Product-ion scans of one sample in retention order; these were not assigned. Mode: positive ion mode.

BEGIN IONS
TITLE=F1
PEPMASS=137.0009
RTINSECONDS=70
97.026 6
97.994 43
98.990 6
99.985 6
106.999 53
112.011 6
113.961 6
115.969 8
116.005 100
116.927 7
116.972 8
117.002 8
118.948 5
119.007 8
125.012 17
134.940 6
134.978 6
END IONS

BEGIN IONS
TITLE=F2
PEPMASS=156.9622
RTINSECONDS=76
90.983 8
97.956 25
97.994 35
98.886 7
98.992 8
99.989 8
106.965 9
106.999 65
107.998 29
108.996 8
116.005 100
116.975 16
117.003 16
117.997 6
124.026 24
124.082 8
124.973 12
125.012 22
126.009 8
128.014 8
131.011 10
133.028 8
133.976 9
134.056 7
134.978 6
136.999 43
138.000 8
138.110 8
138.922 7
139.945 8
140.978 7
142.982 13
143.976 10
146.007 39
147.005 16
155.017 7
END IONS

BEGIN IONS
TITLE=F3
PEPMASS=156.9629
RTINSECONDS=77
88.950 7
97.965 10
97.994 38
98.992 12
100.991 7
103.007 8
107.000 55
107.998 7
108.995 8
109.104 7
113.966 6
114.969 9
115.047 6
116.005 100
116.976 19
117.004 17
117.936 6
118.004 13
124.024 7
124.972 7
125.009 17
129.018 7
129.990 7
131.972 7
133.030 7
133.987 9
134.978 16
135.969 7
137.002 32
137.962 7
138.002 8
138.998 11
142.984 7
146.006 50
147.005 14
153.964 6
END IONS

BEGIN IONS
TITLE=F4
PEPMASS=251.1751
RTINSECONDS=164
95.085 7
120.953 10
121.082 7
130.089 25
137.131 8
148.072 7
154.938 8
162.971 6
168.920 9
173.016 7
173.929 8
174.094 10
180.941 7
187.014 11
192.989 7
193.089 8
195.074 7
198.912 7
202.921 7
206.907 7
207.096 8
207.899 9
208.939 7
209.996 10
211.939 7
218.747 8
229.119 7
230.919 7
231.049 10
233.174 10
234.936 21
235.948 7
249.117 15
249.153 8
249.200 9
251.174 100
END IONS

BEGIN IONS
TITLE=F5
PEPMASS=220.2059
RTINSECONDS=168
101.939 7
131.084 7
132.084 6
134.956 16
135.934 6
140.992 6
143.993 6
151.046 9
152.970 7
154.043 9
159.008 7
161.963 8
162.011 7
162.971 7
165.027 8
166.043 7
167.035 8
169.060 9
170.092 8
172.099 8
177.963 10
178.946 6
180.173 8
180.946 6
180.981 7
181.991 12
188.145 8
197.968 9
201.925 7
210.094 10
210.172 6
216.934 9
218.104 9
218.135 7
218.188 11
220.205 100
END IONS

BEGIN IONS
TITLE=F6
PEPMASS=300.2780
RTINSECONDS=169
140.143 10
162.974 5
165.080 3
186.952 2
212.110 3
220.935 6
221.113 3
223.140 3
235.168 3
236.171 2
240.029 2
240.985 4
241.960 3
252.920 3
254.099 3
258.278 2
261.178 2
263.733 7
264.238 4
265.020 3
267.751 3
269.046 3
272.925 2
276.193 3
285.085 3
290.912 4
291.000 3
291.763 3
292.772 3
300.278 100
END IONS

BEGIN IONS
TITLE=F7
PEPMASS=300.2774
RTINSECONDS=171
115.075 2
140.144 3
164.965 2
180.983 2
203.006 2
209.158 2
210.160 2
213.012 2
220.005 2
222.074 2
228.078 2
235.166 3
239.238 2
240.985 2
250.104 2
250.980 3
257.249 2
257.981 2
262.908 2
263.729 2
264.240 3
264.913 2
265.918 2
267.996 3
273.172 1
276.941 2
280.237 2
280.913 2
284.256 2
287.098 2
297.905 2
298.313 2
298.345 3
300.278 100
END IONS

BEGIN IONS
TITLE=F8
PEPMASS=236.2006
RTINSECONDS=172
97.059 7
122.057 7
122.101 7
123.117 7
136.112 8
151.098 8
152.928 7
152.995 7
156.986 7
157.086 7
162.972 7
166.994 7
167.954 8
176.143 36
177.042 11
178.158 17
182.978 7
185.927 6
190.985 9
191.081 7
195.918 7
195.951 7
197.017 8
198.055 8
206.086 12
206.982 7
207.910 6
208.111 7
212.966 10
213.044 7
216.936 16
218.198 9
218.973 13
223.952 10
234.226 21
236.202 100
END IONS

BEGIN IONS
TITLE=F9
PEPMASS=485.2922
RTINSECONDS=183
166.125 30
200.153 27
203.100 24
239.173 26
263.115 23
272.032 25
313.981 33
317.181 23
319.244 28
322.842 26
342.129 24
357.904 29
360.027 37
390.200 26
395.257 33
403.015 24
404.098 25
412.283 60
413.263 53
414.268 26
425.089 28
425.277 25
430.298 74
434.820 27
442.984 28
445.429 26
446.964 23
448.299 37
454.481 27
456.809 28
466.796 29
469.332 23
470.195 29
470.292 100
482.693 35
485.286 40
END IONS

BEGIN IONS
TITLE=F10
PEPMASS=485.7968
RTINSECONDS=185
95.021 43
119.089 51
213.242 46
222.145 43
275.130 47
341.025 42
342.880 41
345.154 40
351.077 39
358.665 50
358.937 43
371.369 54
396.207 41
408.994 41
410.851 41
412.279 56
413.211 49
413.262 62
420.154 40
434.085 50
441.076 54
453.039 49
466.324 46
468.310 38
470.285 100
483.279 30
484.273 40
END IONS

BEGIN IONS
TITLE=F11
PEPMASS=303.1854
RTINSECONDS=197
134.942 7
151.085 8
185.152 6
209.103 5
218.082 6
218.938 6
220.933 6
223.167 7
226.015 5
227.055 6
233.102 6
243.144 6
245.105 10
247.128 5
254.220 6
255.927 9
259.117 5
259.967 7
261.043 5
263.910 7
273.179 6
281.912 5
287.149 6
288.158 17
290.892 6
301.074 35
301.175 4
301.299 4
303.188 100
END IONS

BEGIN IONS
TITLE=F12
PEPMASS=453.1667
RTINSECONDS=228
150.135 4
184.043 4
239.003 4
243.930 4
304.909 5
313.890 3
316.939 4
337.191 3
344.245 4
356.884 4
359.242 3
366.853 4
372.862 4
374.914 2
374.968 4
379.037 4
387.943 4
390.882 3
396.853 5
403.934 3
417.148 3
453.165 100
END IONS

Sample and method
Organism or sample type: Cyanobacteria
Instrument: maXis
Preparation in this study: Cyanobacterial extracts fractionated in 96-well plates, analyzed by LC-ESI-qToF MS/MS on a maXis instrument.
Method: LC-ESI-qToF MS/MS, maXis
Data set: Cyanobacteria
